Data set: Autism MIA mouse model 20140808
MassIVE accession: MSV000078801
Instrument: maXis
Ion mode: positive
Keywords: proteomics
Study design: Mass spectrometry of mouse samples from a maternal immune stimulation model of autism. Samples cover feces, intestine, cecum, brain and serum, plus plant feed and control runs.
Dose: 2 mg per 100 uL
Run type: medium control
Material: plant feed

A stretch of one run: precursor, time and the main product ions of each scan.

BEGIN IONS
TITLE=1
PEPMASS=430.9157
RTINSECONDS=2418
90.9751 16
129.9930 16
158.9647 49
159.1183 19
226.9530 94
227.9529 13
267.0966 14
294.9326 18
323.2301 18
333.2437 16
341.3198 18
347.1873 19
362.9304 51
367.2365 12
373.1988 19
408.3757 16
427.2506 20
428.2502 16
428.3058 42
429.2584 16
429.3213 100
429.3508 42
END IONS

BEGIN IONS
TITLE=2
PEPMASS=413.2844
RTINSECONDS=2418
129.1033 20
220.0764 23
261.1041 21
266.2846 26
279.0896 17
283.1480 20
296.3235 19
301.1466 21
323.1014 22
345.2296 18
353.2656 19
371.1601 83
372.1642 40
373.1489 16
389.1696 22
391.9840 18
396.8425 28
410.2670 18
411.1823 25
411.2534 23
411.3312 22
413.2829 100
END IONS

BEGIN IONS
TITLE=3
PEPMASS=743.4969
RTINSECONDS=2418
115.1131 13
137.1319 10
145.1029 11
151.9649 11
165.0919 12
214.1449 11
286.9847 11
307.2728 14
354.2757 12
357.0777 11
357.1712 10
403.4589 15
415.2128 12
459.2627 13
459.9535 11
501.3214 12
715.1079 13
718.8519 11
722.4559 12
738.1236 11
740.4855 11
743.4915 100
END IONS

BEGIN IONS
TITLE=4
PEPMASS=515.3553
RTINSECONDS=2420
202.1224 85
203.1311 24
204.1046 36
216.1462 27
244.1773 24
259.1056 35
284.8876 21
286.1546 19
330.1502 24
334.2029 22
371.1613 29
412.8776 21
414.2650 24
452.2651 19
461.4775 24
462.1443 26
469.3382 19
473.3800 20
512.3112 24
513.4052 22
513.7677 25
515.3525 100
END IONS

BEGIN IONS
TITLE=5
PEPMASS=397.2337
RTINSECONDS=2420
95.9588 18
134.0953 26
150.0828 25
159.0832 23
209.1162 22
229.2580 27
257.1901 23
289.2955 35
310.2994 16
354.1558 16
357.1340 25
358.0028 16
375.3035 22
377.2402 24
379.3330 27
384.2063 17
392.4763 20
394.0066 25
394.3468 100
395.2868 20
395.3515 20
397.2331 52
END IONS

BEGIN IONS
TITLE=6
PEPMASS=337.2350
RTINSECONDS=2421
79.8935 13
138.9147 18
159.1183 18
171.1130 15
220.1413 12
220.7467 18
235.1285 14
242.2140 13
269.0146 17
279.1162 18
295.2195 24
303.3146 5
305.0907 20
321.1274 13
322.1547 4
322.3170 16
335.1855 17
335.2122 14
335.2426 17
335.2911 17
337.2370 100
END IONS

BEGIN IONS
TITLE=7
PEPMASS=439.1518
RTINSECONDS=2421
111.0482 20
132.9875 13
149.1292 20
193.0958 15
203.1766 14
304.9935 15
327.2079 17
349.2398 12
349.3142 16
353.1199 18
357.1679 21
371.1642 100
371.2151 19
372.1315 14
372.1687 12
379.2131 14
389.1683 35
391.1693 10
433.2161 14
437.2299 32
437.2649 28
439.1520 28
END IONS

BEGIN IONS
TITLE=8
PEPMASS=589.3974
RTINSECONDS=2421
132.0419 16
223.0963 14
230.0840 13
279.1860 15
284.1429 17
308.2603 12
339.2616 15
347.1911 17
372.1507 20
397.1635 12
413.2820 13
512.0157 15
554.3673 24
554.4122 19
554.8847 12
554.9009 18
570.7297 19
587.2162 15
587.4398 24
587.5150 21
587.5483 31
589.3900 100
END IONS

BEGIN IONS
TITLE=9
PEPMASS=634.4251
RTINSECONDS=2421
147.1152 30
157.0801 46
226.9557 68
228.1572 42
288.1837 48
317.1656 39
326.9741 31
344.9785 35
362.9278 50
364.0305 41
430.9136 95
501.5074 35
506.2891 34
518.3132 38
531.2115 32
582.2336 32
587.4332 32
593.4695 38
620.1108 31
632.1697 37
632.4898 41
634.4321 100
END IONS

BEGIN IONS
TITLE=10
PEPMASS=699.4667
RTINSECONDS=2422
157.1252 18
173.0952 15
191.1276 13
224.1583 13
226.9506 14
311.2879 13
317.2130 14
319.1632 13
371.1698 15
372.1586 13
375.2307 13
387.2419 16
430.2038 13
430.9162 19
431.9197 13
488.8147 13
525.3742 18
551.8867 15
578.4106 14
655.3171 16
696.6838 13
699.4656 100
END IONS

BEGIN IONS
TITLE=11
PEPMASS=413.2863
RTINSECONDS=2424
117.1128 20
136.0766 17
237.0754 13
273.1781 17
277.3149 19
301.1502 22
301.2123 18
302.1382 25
325.3184 21
328.1406 14
349.9280 16
368.8732 20
370.1277 15
371.1669 45
372.1623 26
372.2122 22
373.1441 19
386.1935 23
405.8998 21
411.1581 18
411.3073 16
413.2870 100
END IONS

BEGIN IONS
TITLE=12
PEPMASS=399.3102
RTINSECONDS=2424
129.9840 38
144.0794 48
149.0443 37
201.0136 22
215.1766 29
221.0838 33
258.2006 47
259.2948 29
265.9668 24
275.1182 37
283.2687 37
297.1460 38
313.2251 38
344.9380 35
357.1366 32
359.1330 26
361.9882 34
396.3437 35
397.2274 35
397.2838 58
397.3205 37
399.3083 100
END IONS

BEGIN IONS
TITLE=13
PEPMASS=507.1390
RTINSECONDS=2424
134.0931 23
137.0598 29
155.0750 20
191.0506 22
223.0311 21
224.1166 34
239.1255 23
239.2086 25
288.1231 22
291.2341 24
371.1619 100
372.1691 22
373.1799 21
397.2351 19
421.2207 22
439.1458 63
449.8704 25
478.0655 22
504.4305 26
504.8115 23
505.3283 47
505.4010 24
END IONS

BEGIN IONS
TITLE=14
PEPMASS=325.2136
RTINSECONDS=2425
186.0852 14
186.2209 13
197.0962 14
206.0557 12
217.1503 14
225.1568 16
226.1517 22
228.1331 10
242.1568 15
242.2542 14
271.2342 14
278.8404 22
284.1328 17
294.1739 13
294.2216 15
298.7010 10
305.2922 15
310.2189 20
323.0764 11
323.1586 8
323.7094 13
325.2121 100
END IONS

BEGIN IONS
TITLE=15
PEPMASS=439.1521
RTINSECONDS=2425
147.1128 16
165.0893 25
175.1142 15
200.7964 19
249.1817 20
304.9865 26
305.2644 22
336.0709 21
338.2072 18
338.2877 17
341.2059 22
369.9094 15
370.7055 21
371.1628 100
371.3606 22
373.1569 18
385.3221 16
389.1852 17
400.2811 16
422.3723 19
437.1744 22
437.3033 25
END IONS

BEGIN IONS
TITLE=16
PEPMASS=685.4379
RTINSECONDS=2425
103.0708 16
173.1081 18
217.1767 16
233.1776 17
254.1512 21
315.1356 18
317.2072 23
325.2321 17
335.2509 16
345.3109 16
468.1245 17
506.9874 17
587.4716 17
619.5314 17
643.4109 22
670.4637 17
678.4856 16
682.4598 26
683.4371 20
683.4917 19
683.6215 19
685.4417 100
END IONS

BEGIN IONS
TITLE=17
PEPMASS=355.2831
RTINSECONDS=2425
120.0453 32
137.0596 47
143.0831 40
212.1732 37
217.2090 35
223.9110 29
269.1288 34
295.2733 31
298.1512 18
313.3034 31
317.1018 43
319.2979 34
330.3237 17
331.3002 37
338.3311 37
339.3531 40
340.2624 38
352.9517 28
353.1619 27
353.1983 26
353.2463 36
355.2830 100
END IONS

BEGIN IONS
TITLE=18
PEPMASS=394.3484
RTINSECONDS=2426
134.0954 24
226.0411 24
239.1592 25
251.1289 24
268.1573 22
274.1310 23
282.2283 20
289.0182 25
304.2367 23
325.2147 100
326.2083 40
330.1466 27
330.1900 18
340.3614 18
348.0180 17
368.2816 24
370.0509 14
379.3176 34
379.3525 24
392.1454 22
392.2321 13
392.2819 26
END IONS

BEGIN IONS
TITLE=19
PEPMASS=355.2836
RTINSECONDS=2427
111.1194 28
151.0491 17
177.0195 17
205.7958 10
234.1016 9
267.2687 12
288.1294 9
298.1750 18
307.1191 23
310.1346 3
324.2246 20
331.3001 22
335.1086 18
338.3350 13
350.3182 12
352.4209 15
353.2188 23
353.2615 18
353.2989 6
355.2816 100
END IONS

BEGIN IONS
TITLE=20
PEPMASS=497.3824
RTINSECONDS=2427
137.0060 14
167.0705 17
175.1219 19
232.1368 16
337.2201 16
403.2348 14
433.1908 15
438.2600 16
456.1348 17
457.1251 14
461.3062 21
463.3205 14
468.9411 22
475.4113 16
477.3518 19
477.4083 16
494.1535 20
495.1975 18
495.3037 17
495.3790 20
495.8616 20
497.3855 100
END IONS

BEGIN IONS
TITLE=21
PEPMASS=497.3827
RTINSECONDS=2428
143.0853 9
146.1204 18
153.0085 10
205.1144 9
219.0594 10
219.0829 9
226.1275 9
246.1546 9
294.0951 12
391.2986 11
442.2579 10
449.2707 10
455.1341 16
455.3371 14
458.2526 9
475.3798 10
480.6688 10
495.2348 10
495.2755 13
495.3349 12
495.3833 9
497.3806 100
END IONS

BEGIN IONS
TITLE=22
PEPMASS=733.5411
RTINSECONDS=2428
60.9272 18
129.0919 16
163.1424 19
184.0884 17
240.2397 20
251.1223 16
263.1260 16
317.9521 18
351.2081 24
390.8935 20
405.3120 19
474.3234 17
475.0687 16
479.2265 20
577.4138 20
619.7485 17
645.4521 17
685.5042 17
731.5147 67
731.5626 17
731.6373 22
733.5366 100
END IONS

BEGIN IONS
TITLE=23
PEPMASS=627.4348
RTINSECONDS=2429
219.0888 18
253.2322 12
260.0796 13
288.0719 11
289.6878 12
325.2096 100
335.2215 14
340.3390 12
340.3647 11
371.2721 11
451.2078 23
494.2639 12
495.2505 11
512.2986 13
521.2509 21
559.4056 11
563.4061 12
624.4327 12
625.2689 16
625.3387 12
625.4756 12
627.4336 36
END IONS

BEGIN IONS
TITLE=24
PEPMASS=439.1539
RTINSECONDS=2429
205.0973 16
243.0781 22
287.1342 19
291.0774 21
309.2175 22
316.8996 16
317.1688 7
333.2289 17
336.1471 15
369.2589 15
369.9970 15
371.1615 100
372.1660 26
373.1614 32
373.2099 11
383.2241 16
389.1733 12
399.2467 16
437.2279 15
437.2661 16
437.3259 17
END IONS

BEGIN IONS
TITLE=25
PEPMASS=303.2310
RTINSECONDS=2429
150.1753 6
150.9490 13
212.2339 9
252.1416 3
275.0372 7
275.0768 8
301.1395 9
303.2296 100
END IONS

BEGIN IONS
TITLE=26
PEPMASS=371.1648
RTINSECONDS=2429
115.0725 7
118.0271 8
125.0140 9
137.0573 10
141.0774 10
155.1318 8
171.0479 7
241.1718 7
253.1595 8
257.7626 6
284.2668 8
287.0030 8
291.2677 9
306.7499 7
317.2823 6
344.1623 7
356.2324 8
368.4212 14
369.2610 37
369.3522 8
369.4274 27
371.1605 100
END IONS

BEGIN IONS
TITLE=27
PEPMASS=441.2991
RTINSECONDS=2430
114.0868 9
157.0352 12
188.0710 8
206.8358 10
220.1707 12
255.0968 9
328.3348 10
330.7394 5
352.1934 17
360.1434 9
371.1620 39
372.1811 13
373.1564 7
379.2012 10
428.9789 9
429.2096 9
438.3060 20
439.1392 21
439.3065 10
439.3518 8
439.6520 7
441.2967 100
END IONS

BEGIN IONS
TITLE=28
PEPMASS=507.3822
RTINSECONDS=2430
103.9389 20
116.0732 47
146.1157 18
159.9070 15
173.1352 18
175.1510 24
195.0602 15
245.1759 14
249.0309 19
259.0863 15
337.1289 15
369.3476 16
371.1577 42
389.3407 14
389.4676 16
391.3500 17
440.1401 17
441.1797 15
461.1697 14
504.8308 16
505.3930 15
507.3803 100
END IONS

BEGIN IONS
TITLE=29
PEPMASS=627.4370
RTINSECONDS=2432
165.1506 9
214.9897 10
226.9510 12
261.1095 11
305.2435 9
325.2120 100
326.2166 40
367.3317 11
379.2303 15
400.2412 9
477.3000 11
492.2060 9
509.2199 10
561.4260 10
566.2054 11
624.3807 15
624.4539 13
625.2629 16
625.3975 11
625.4579 19
625.5016 15
627.4357 62
END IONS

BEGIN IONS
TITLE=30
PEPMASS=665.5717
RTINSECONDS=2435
135.1154 35
149.8490 31
178.8344 46
267.0740 35
297.0872 31
311.2943 44
319.1879 34
325.2150 31
359.1517 42
365.1548 43
384.3235 31
384.3859 31
462.1830 36
495.2778 32
511.2600 35
573.6320 32
599.1651 35
661.5328 35
662.3926 36
662.5393 88
663.4665 61
665.5727 100
END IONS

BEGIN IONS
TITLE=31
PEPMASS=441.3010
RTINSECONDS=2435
116.0583 17
160.1009 30
167.0707 23
167.8635 16
184.0532 22
309.2039 26
315.1640 18
328.2126 15
344.1737 17
359.0198 13
369.0379 28
370.6520 12
371.1589 100
372.1634 26
373.1567 19
389.1736 19
397.1834 28
397.7108 5
401.2169 17
412.2839 23
439.0063 6
439.3081 20
END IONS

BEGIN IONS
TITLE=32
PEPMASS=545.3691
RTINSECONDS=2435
109.0785 38
148.1205 31
166.1003 46
209.0473 43
211.0940 40
280.2605 37
293.1447 36
302.2798 34
327.1828 34
342.1178 26
363.1696 43
479.1445 33
503.3800 35
507.3748 67
507.4176 40
511.8043 33
512.3578 28
542.3539 35
543.3240 45
543.3811 31
543.4126 36
545.3649 100
END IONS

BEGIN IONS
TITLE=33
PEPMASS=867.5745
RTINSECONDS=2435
184.0748 24
198.9803 16
221.0737 18
321.9977 17
325.2101 14
327.2116 19
349.1990 15
362.9157 15
385.2794 16
544.4357 15
583.2756 19
587.2549 16
602.5259 15
642.3673 15
665.5753 16
699.6512 17
806.6160 16
829.5586 17
863.6138 26
865.0114 15
865.6113 38
867.5646 100
END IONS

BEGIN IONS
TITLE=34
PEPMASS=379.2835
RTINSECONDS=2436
105.0694 25
200.2332 32
209.0559 18
235.1255 26
335.1673 13
360.2872 53
377.2173 23
377.3155 21
379.2784 100
END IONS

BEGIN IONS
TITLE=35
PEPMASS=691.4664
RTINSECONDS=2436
153.0506 20
176.9959 20
208.1912 18
271.1197 15
325.2114 18
326.2158 23
379.3022 14
386.1739 16
407.2954 21
481.2889 16
551.2978 14
605.4588 15
608.3693 15
611.3802 15
619.5168 15
620.4825 15
687.4938 15
687.5356 15
688.6298 18
689.4965 39
689.5887 20
691.4693 100
END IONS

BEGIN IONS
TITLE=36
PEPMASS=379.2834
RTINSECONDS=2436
100.0753 17
109.0992 3
177.1785 14
278.2363 10
294.3206 13
306.2730 11
328.8036 6
359.2910 11
362.2793 17
362.3474 10
364.1974 14
376.3330 9
377.1876 13
377.2677 15
377.3066 9
379.2804 100
END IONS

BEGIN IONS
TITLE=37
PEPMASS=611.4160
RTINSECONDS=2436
147.1200 33
203.0319 33
220.9595 31
247.0638 37
285.0118 21
325.2104 21
326.2179 51
326.2415 21
326.2946 22
327.2202 33
328.1547 23
328.2196 25
332.0176 32
371.1038 28
379.2440 21
570.3875 24
608.5064 24
609.2926 27
609.3470 44
609.4586 27
609.4979 22
611.4102 100
END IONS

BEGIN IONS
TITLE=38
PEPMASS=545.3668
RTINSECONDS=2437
139.0413 22
152.0458 20
193.0101 17
193.1455 26
209.0487 26
321.0774 19
334.0502 16
341.1875 16
355.4221 18
371.1651 18
387.1906 16
434.8071 15
465.9189 28
469.2736 22
498.6696 18
512.3801 18
543.3206 29
543.3333 19
543.3530 18
543.3840 38
543.5262 19
545.3704 100
END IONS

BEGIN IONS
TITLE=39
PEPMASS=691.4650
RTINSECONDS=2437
206.0500 16
277.2319 17
325.2054 34
347.0576 18
355.1484 18
385.3377 16
408.2029 16
411.1134 16
413.0878 13
414.1395 15
427.2711 14
436.2142 16
456.4708 16
463.2567 15
549.3752 17
633.3102 17
687.5649 19
688.3542 14
688.4926 28
689.2208 14
689.5106 14
691.4589 100
END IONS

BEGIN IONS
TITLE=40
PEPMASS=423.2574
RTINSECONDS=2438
109.0970 18
122.8662 26
123.9289 22
133.0470 20
149.0428 100
150.0437 20
167.0551 32
247.0886 19
301.1498 21
305.3441 14
339.2539 17
357.1476 25
385.3375 16
386.2321 17
394.2473 17
403.3387 15
408.2347 15
408.3151 31
421.2308 23
421.3385 16
421.7305 22
423.2514 55
END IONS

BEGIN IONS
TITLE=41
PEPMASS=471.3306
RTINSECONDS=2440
98.1356 43
121.0147 42
123.0912 42
137.0093 89
146.0591 33
147.0813 42
155.0252 43
171.0192 36
188.0791 31
189.0706 45
190.1222 33
205.0960 42
223.1199 34
239.1036 41
247.1793 29
271.3061 32
350.2066 29
389.2909 44
427.2503 29
433.3234 36
469.3681 31
471.3291 100
END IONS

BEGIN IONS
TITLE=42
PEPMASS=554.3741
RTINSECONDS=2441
147.1201 28
168.1032 23
184.0802 28
232.0795 27
264.2762 30
268.2715 24
270.2918 23
274.0851 26
293.2162 23
298.3403 23
371.1385 20
400.2017 22
419.1699 21
470.3300 24
497.1653 30
510.8598 23
519.3644 30
551.3483 38
551.6286 48
552.3537 30
552.4715 24
554.3685 100
END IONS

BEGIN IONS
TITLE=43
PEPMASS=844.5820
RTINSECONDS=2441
184.0748 57
184.0937 33
191.0588 39
219.1539 36
232.1250 34
283.0209 37
319.2093 34
361.0237 35
371.1694 41
638.8938 46
641.5812 34
657.6150 54
707.4803 34
788.6082 34
840.5940 36
841.1823 34
841.5395 55
842.3978 36
842.5865 53
842.6486 40
842.7195 39
844.5768 100
END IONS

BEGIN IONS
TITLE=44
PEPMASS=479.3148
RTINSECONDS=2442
95.0454 13
120.0040 12
121.0106 16
122.0125 12
122.9921 12
140.0330 13
152.1196 14
154.0045 11
189.0846 13
278.1371 12
377.3026 13
391.2973 13
393.3047 11
411.1664 12
435.2723 16
441.2871 11
451.3145 12
476.4196 11
477.3286 13
477.3964 20
477.4292 11
479.3118 100
END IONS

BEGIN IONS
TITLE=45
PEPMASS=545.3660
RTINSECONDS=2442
131.0862 17
135.0461 17
137.0738 17
151.1448 19
219.2101 17
237.2042 24
255.1449 18
337.2476 23
397.0768 21
404.7469 22
417.3735 17
419.2924 19
423.2808 18
481.3460 24
507.3889 19
507.4377 17
536.7043 17
542.4471 17
542.4934 17
543.3316 17
543.3773 18
545.3668 100
END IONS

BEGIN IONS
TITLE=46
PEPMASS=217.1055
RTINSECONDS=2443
165.0052 13
215.0542 13
215.0892 14
215.1447 18
217.1036 100
END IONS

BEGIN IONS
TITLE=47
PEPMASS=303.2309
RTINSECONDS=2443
77.0254 100
91.0528 84
129.9862 82
131.0701 65
161.1141 78
169.0741 86
172.1161 53
189.8510 12
212.2366 82
213.0519 84
233.1837 20
247.1169 92
257.8170 63
265.0948 61
289.1671 67
295.7383 90
303.2293 69
END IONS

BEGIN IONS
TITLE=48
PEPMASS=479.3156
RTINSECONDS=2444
137.0573 14
147.0814 7
155.0006 8
156.0026 10
225.0434 9
237.0079 8
304.9691 10
307.1822 11
313.2882 10
365.1622 9
394.3068 8
420.3195 9
440.1403 9
451.3191 9
463.3279 8
476.2839 9
476.3316 8
476.4055 21
477.2238 8
477.2827 9
477.3968 11
479.3128 100
END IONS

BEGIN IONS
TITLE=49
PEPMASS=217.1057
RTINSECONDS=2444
141.0680 18
145.0766 5
145.0933 15
160.0932 20
165.0714 17
214.9519 4
215.1559 16
217.1057 100
END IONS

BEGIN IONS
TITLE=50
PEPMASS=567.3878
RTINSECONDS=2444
161.1141 11
168.1702 12
191.8210 11
232.0370 11
266.2748 12
310.3100 17
311.2902 10
320.2049 14
361.2277 10
370.1964 11
407.2751 12
424.1933 12
481.2625 13
485.3026 12
491.3636 11
525.2734 11
532.3444 13
564.4936 13
565.2714 13
565.3433 10
565.4256 21
567.3885 100
END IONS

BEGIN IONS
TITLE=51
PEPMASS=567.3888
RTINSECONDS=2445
175.1457 20
181.0835 17
233.0742 17
234.0743 17
245.1074 20
253.1058 15
284.2601 22
287.1547 17
297.2840 24
298.2747 14
302.2070 24
310.3099 14
311.9166 15
325.2355 18
341.3491 20
379.2865 15
396.2165 14
448.8116 17
497.2491 15
499.0470 20
532.3755 21
567.3900 100
END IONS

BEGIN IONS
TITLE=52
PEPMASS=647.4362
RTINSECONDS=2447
212.1152 20
264.2667 22
299.8673 15
317.2080 15
321.1558 11
357.2054 11
372.1825 13
383.7035 16
392.2280 11
511.2027 12
566.3331 11
579.4818 12
582.8622 13
596.5646 12
609.3553 14
611.4142 15
633.4653 11
644.4771 13
644.5822 14
645.4322 20
645.4824 18
647.4351 100
END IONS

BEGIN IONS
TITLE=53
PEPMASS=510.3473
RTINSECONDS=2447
139.0366 39
146.1109 20
172.1213 22
179.1057 16
194.1945 21
223.1051 23
273.2425 19
278.1964 20
300.1946 21
316.1921 17
327.2365 21
340.3430 21
368.8886 18
371.1581 39
372.2080 19
439.1643 36
441.1464 24
443.3214 21
494.3307 20
507.3251 21
508.3329 21
510.3494 100
END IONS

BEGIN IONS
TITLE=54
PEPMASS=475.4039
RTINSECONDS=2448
121.0093 47
137.0070 26
138.0089 27
146.1133 28
152.9998 25
168.0283 22
207.1019 22
221.0954 23
251.1130 25
258.1779 24
338.8694 22
353.9573 25
371.1631 25
407.2950 21
409.2079 23
433.4021 24
457.3889 30
458.3848 22
471.9053 22
472.3377 41
473.3432 64
475.3978 100
END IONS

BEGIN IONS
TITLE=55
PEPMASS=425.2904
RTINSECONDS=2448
57.9526 17
133.0497 20
149.0476 45
150.0437 20
151.0418 19
167.0577 22
167.0783 22
246.1017 24
284.9143 18
302.2484 17
325.2149 21
387.0300 21
403.3289 17
406.2841 21
408.3715 20
422.2699 22
422.3598 17
423.2430 19
423.2555 18
423.2710 19
423.7630 21
425.2917 100
END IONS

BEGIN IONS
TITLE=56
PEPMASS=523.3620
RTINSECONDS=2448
150.1266 18
207.0847 24
217.1004 17
247.2575 17
254.1510 23
327.2005 16
330.2115 17
399.2708 16
427.9701 23
430.9584 17
437.2382 19
454.1576 21
484.3827 14
489.8083 16
490.3102 15
507.2558 14
520.4296 15
520.8289 14
521.3326 20
521.4072 16
521.4873 16
523.3622 100
END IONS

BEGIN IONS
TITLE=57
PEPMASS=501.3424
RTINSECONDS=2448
130.0178 34
134.9996 24
150.1315 25
152.9939 25
176.1975 29
180.1479 31
196.1116 23
302.2277 24
326.2011 31
367.1524 20
426.3587 27
437.2365 29
437.2739 22
457.1125 23
467.2720 26
467.3236 24
476.3965 22
497.3688 26
498.2830 24
498.8026 22
499.4869 21
501.3391 100
END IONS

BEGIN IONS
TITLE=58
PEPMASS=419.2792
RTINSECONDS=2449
69.0296 13
110.0527 11
196.0531 12
291.2032 10
347.0982 17
353.2614 41
375.2686 11
387.3548 10
416.2832 11
417.2740 7
417.3254 28
417.3729 14
419.2769 100
END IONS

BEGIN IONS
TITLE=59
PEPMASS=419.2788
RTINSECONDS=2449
146.9849 16
149.0229 20
276.2987 22
285.0688 31
316.2663 16
336.3332 23
353.1719 17
353.2641 78
353.3028 19
374.1521 26
375.2648 13
376.1631 23
378.0363 13
379.3290 23
380.0227 19
414.8317 18
415.1599 19
417.2049 23
417.2496 22
417.2843 22
417.3317 24
419.2767 100
END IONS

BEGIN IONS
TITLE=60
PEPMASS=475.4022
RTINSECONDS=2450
119.0014 29
121.0081 24
137.0065 68
138.9920 26
153.0047 28
156.0000 24
171.0157 39
223.1259 29
371.1573 41
385.3610 25
391.2910 31
392.3084 26
407.2910 29
418.2334 26
433.3441 29
457.4102 26
458.3806 31
461.3134 31
472.3308 43
473.2737 32
473.3360 29
475.4013 100
END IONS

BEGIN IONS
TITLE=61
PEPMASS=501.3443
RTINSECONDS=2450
137.0596 33
158.9627 37
160.0781 37
172.0221 34
176.1711 35
191.0311 46
227.0558 29
274.7899 28
325.2072 31
352.3165 37
362.9343 28
365.1678 43
382.9012 46
392.2949 33
399.3264 32
429.1931 36
441.2834 32
475.3963 33
476.4084 47
498.3673 27
499.3707 55
501.3451 100
END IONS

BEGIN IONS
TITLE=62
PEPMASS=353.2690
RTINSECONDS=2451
97.0432 15
99.0658 22
111.0649 23
115.0533 15
149.0975 26
165.0917 14
228.8966 15
240.1196 24
248.1246 18
271.2766 21
279.1591 14
291.1861 19
292.1950 14
311.1266 20
331.3292 17
334.2064 11
337.1690 15
338.3277 20
351.1713 22
351.1974 12
351.2495 14
353.2669 100
END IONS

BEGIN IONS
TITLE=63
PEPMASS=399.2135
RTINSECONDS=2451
129.9861 11
133.0585 10
137.0828 8
149.0489 10
156.1367 10
157.0451 7
177.8674 8
184.0719 10
197.9906 9
199.0779 7
241.0853 8
243.0937 8
262.2428 8
265.9599 10
319.1591 10
341.1873 10
357.2390 7
358.1381 9
393.0673 8
396.3391 12
397.3112 8
399.2099 100
END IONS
